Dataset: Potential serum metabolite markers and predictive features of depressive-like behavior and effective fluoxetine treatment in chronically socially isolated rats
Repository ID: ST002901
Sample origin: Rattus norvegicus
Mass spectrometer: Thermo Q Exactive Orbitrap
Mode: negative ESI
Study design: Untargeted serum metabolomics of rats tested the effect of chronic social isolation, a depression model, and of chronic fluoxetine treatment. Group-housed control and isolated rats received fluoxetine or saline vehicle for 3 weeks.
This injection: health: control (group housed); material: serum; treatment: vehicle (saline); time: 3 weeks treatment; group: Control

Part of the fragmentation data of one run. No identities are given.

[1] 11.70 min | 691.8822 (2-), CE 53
  107.082, 23
  112.987, 100
  145.173, 25
  147.745, 21
  149.373, 20
  286.715, 21
  406.919, 27
  849.649, 31
  1007.568, 25

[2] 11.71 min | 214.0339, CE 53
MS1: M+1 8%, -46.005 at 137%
  91.974, 24
  100.042, 23
  102.057, 88
  128.037, 51
  146.047, 100
  168.029, 55

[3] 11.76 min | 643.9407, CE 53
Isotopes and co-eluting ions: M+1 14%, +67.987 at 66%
  64.031, 4
  91.971, 9
  91.977, 11
  100.041, 70
  117.867, 5
  168.029, 100
  183.861, 4
  184.904, 4
  190.885, 5
  236.015, 46
  280.349, 4
  355.766, 5
  408.654, 5
  439.976, 11
  461.807, 5
  507.965, 29
  545.282, 6
  575.953, 6

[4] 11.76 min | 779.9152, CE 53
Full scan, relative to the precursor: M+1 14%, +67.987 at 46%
  77.068, 8
  91.974, 10
  98.026, 10
  100.041, 75
  168.029, 100
  181.844, 8
  201.089, 9
  236.017, 60
  507.959, 11
  562.810, 8
  643.946, 11
  667.095, 10
  770.665, 10

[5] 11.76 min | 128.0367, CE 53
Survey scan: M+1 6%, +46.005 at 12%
  77.018, 17
  91.971, 20
  91.976, 61
  118.090, 16
  128.037, 100

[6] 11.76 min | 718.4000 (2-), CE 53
  100.041, 62
  112.987, 47
  120.893, 33
  168.029, 100
  179.977, 32
  206.444, 29
  226.589, 30
  236.015, 73
  352.725, 35
  709.499, 38
  1221.213, 37

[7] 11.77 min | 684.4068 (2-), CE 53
  110.330, 73
  168.030, 100
  445.367, 94
  535.887, 79
  583.697, 92
  965.686, 95

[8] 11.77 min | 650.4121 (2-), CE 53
  90.592, 63
  94.999, 60
  105.052, 70
  135.532, 65
  155.792, 61
  175.759, 71
  228.402, 71
  242.029, 84
  249.908, 72
  333.258, 73
  519.783, 82
  548.618, 69
  550.897, 78
  682.104, 78
  699.139, 100

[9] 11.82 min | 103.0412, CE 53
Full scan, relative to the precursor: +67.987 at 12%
  57.034, 19
  59.014, 100
  73.030, 34
  103.041, 57

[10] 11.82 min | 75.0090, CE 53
  54.435, 6
  75.009, 100

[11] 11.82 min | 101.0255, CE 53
  59.014, 83
  73.030, 100
  80.061, 31
  94.981, 41
  101.026, 37

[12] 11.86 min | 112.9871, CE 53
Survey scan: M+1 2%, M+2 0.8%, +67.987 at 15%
  50.760, 24
  53.824, 24
  58.496, 30
  58.612, 27
  58.658, 29
  76.998, 30
  84.991, 100
  85.475, 29
  91.974, 92
  97.144, 26
